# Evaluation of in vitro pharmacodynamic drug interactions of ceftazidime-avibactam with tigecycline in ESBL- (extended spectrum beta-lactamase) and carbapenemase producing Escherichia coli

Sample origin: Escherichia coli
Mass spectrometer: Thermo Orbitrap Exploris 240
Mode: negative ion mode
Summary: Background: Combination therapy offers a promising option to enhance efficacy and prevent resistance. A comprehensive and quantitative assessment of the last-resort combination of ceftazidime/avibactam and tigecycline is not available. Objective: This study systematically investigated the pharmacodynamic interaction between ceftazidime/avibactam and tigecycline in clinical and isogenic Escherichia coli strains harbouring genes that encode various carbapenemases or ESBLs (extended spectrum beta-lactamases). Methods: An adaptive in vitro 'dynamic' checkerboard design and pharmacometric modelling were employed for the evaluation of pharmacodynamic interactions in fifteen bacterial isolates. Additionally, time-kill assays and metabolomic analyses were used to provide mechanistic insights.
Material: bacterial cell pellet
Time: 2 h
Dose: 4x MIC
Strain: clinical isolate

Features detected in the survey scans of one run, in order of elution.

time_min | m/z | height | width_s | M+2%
2.61 | 688.9835 | 5.9e4 | 85 | -
2.61 | 439.2932 | 4.9e4 | 8 | -
2.62 | 61.0181 | 2.3e6 | 6 | -
2.62 | 264.0297 | 8.2e4 | 5 | -
2.62 | 255.2247 | 7.1e4 | 28 | -
2.63 | 185.0821 | 4.1e5 | 11 | -
2.66 | 680.9724 | 1.2e5 | 85 | -
2.66 | 694.9879 | 9.6e4 | 116 | -
2.66 | 171.0676 | 9.2e4 | 3 | -
2.66 | 159.0678 | 6.5e4 | 9 | -
2.66 | 179.0716 | 5.3e4 | 8 | -
2.66 | 172.0632 | 5.3e4 | 7 | -
2.67 | 106.0412 | 1.6e6 | 2 | -
2.67 | 135.0453 | 7.0e4 | 8 | -
2.67 | 263.1403 | 6.3e4 | 6 | -
2.67 | 254.1480 | 5.5e4 | 83 | -
2.68 | 141.0171 | 1.3e6 | 5 | -
2.71 | 91.0554 | 1.0e5 | 7 | -
2.71 | 202.1087 | 9.8e4 | 8 | -
2.71 | 227.0927 | 6.0e4 | 9 | -
2.72 | 235.1215 | 1.3e5 | 146 | -
2.72 | 715.0036 | 1.3e5 | 145 | -
2.72 | 171.8322 | 7.4e4 | 4 | -
2.72 | 239.1291 | 5.4e4 | 86 | -
2.73 | 121.0296 | 2.1e6 | 4 | -
2.73 | 109.0408 | 2.9e5 | 2 | -
2.73 | 145.0521 | 2.2e5 | 5 | -
2.73 | 91.0302 | 2.2e5 | 2 | -
2.73 | 124.0518 | 2.0e5 | 2 | -
2.73 | 132.0569 | 1.9e5 | 5 | -
2.73 | 107.0364 | 1.8e5 | 4 | -
2.73 | 107.0446 | 1.4e5 | 6 | -
2.73 | 133.0522 | 1.3e5 | 4 | -
2.73 | 118.0412 | 1.1e5 | 4 | -
2.73 | 131.0359 | 9.8e4 | 2 | -
2.73 | 157.0522 | 9.6e4 | 3 | -
2.73 | 120.0569 | 9.1e4 | 3 | -
2.73 | 159.0679 | 8.7e4 | 8 | -
2.73 | 65.9986 | 8.3e4 | 9 | -
2.73 | 186.0788 | 7.9e4 | 7 | -
2.73 | 123.0565 | 7.7e4 | 4 | -
2.73 | 171.0681 | 6.5e4 | 5 | -
2.73 | 138.0674 | 5.9e4 | 6 | -
2.73 | 231.1240 | 5.7e4 | 9 | -
2.73 | 148.0518 | 5.5e4 | 12 | -
2.73 | 261.1280 | 5.2e4 | 8 | -
2.73 | 110.0361 | 5.1e4 | 19 | -
2.73 | 150.0674 | 5.0e4 | 9 | -
2.73 | 205.0733 | 4.5e4 | 7 | -
2.74 | 141.0171 | 1.3e6 | 4 | -
2.75 | 376.1651 | 1.6e6 | 10 | -
2.75 | 303.0836 | 5.0e4 | 8 | -
2.76 | 378.1622 | 4.8e5 | 10 | -
2.76 | 405.1895 | 4.5e4 | 8 | -
2.77 | 173.0821 | 5.3e4 | 38 | -
2.77 | 135.0272 | 4.7e4 | 6 | -
2.78 | 61.0181 | 2.3e6 | 5 | -
2.78 | 106.0412 | 9.6e5 | 4 | -
2.79 | 403.1841 | 1.8e6 | 9 | -
2.79 | 243.0624 | 1.5e6 | 6 | -
2.79 | 279.0391 | 1.3e6 | 6 | 29
2.79 | 306.0581 | 9.4e5 | 6 | -
2.79 | 217.0345 | 1.3e5 | 7 | -
2.79 | 365.0996 | 7.1e4 | 5 | -
2.79 | 379.1016 | 4.8e4 | 4 | -
2.80 | 377.1685 | 2.8e5 | 9 | -
2.80 | 327.0909 | 2.0e5 | 7 | -
2.80 | 136.0284 | 1.4e5 | 6 | -
2.80 | 293.0519 | 1.3e5 | 4 | -
2.80 | 309.0258 | 7.1e4 | 5 | -
2.80 | 599.5192 | 5.8e4 | 9 | -
2.80 | 414.2293 | 5.5e4 | 6 | -
2.81 | 171.0081 | 2.0e5 | 7 | -
2.81 | 203.0328 | 1.3e5 | 7 | -
2.81 | 92.0255 | 1.3e5 | 5 | -
2.81 | 157.0521 | 6.5e4 | 6 | -
2.81 | 173.0050 | 6.3e4 | 8 | -
2.81 | 824.5305 | 6.0e4 | 5 | -
2.81 | 69.0095 | 5.3e4 | 8 | -
2.81 | 116.0256 | 5.3e4 | 4 | -
2.82 | 171.0679 | 9.9e4 | 4 | -
2.82 | 685.5884 | 5.8e4 | 6 | -
2.82 | 695.4900 | 5.8e4 | 5 | -
2.83 | 61.0181 | 2.3e6 | 4 | -
2.84 | 136.8634 | 1.8e5 | 10 | -
2.85 | 141.0171 | 1.3e6 | 6 | -
2.85 | 232.9298 | 5.7e4 | 11 | -
2.85 | 255.2419 | 4.9e4 | 24 | -
2.86 | 106.0412 | 9.9e5 | 4 | -
2.86 | 115.0038 | 6.8e4 | 9 | -
2.88 | 132.8680 | 7.0e5 | 7 | -
2.89 | 314.2088 | 1.4e5 | 9 | -
2.89 | 221.8007 | 9.5e4 | 48 | -
2.89 | 350.1857 | 4.6e4 | 7 | -
2.90 | 61.0181 | 2.3e6 | 18 | -
2.91 | 87.0452 | 1.0e5 | 120 | -
2.92 | 171.8319 | 1.4e5 | 12 | -
2.92 | 431.2291 | 8.1e4 | 14 | -
2.92 | 637.5885 | 4.7e4 | 76 | -
2.94 | 105.0379 | 9.0e4 | 6 | -
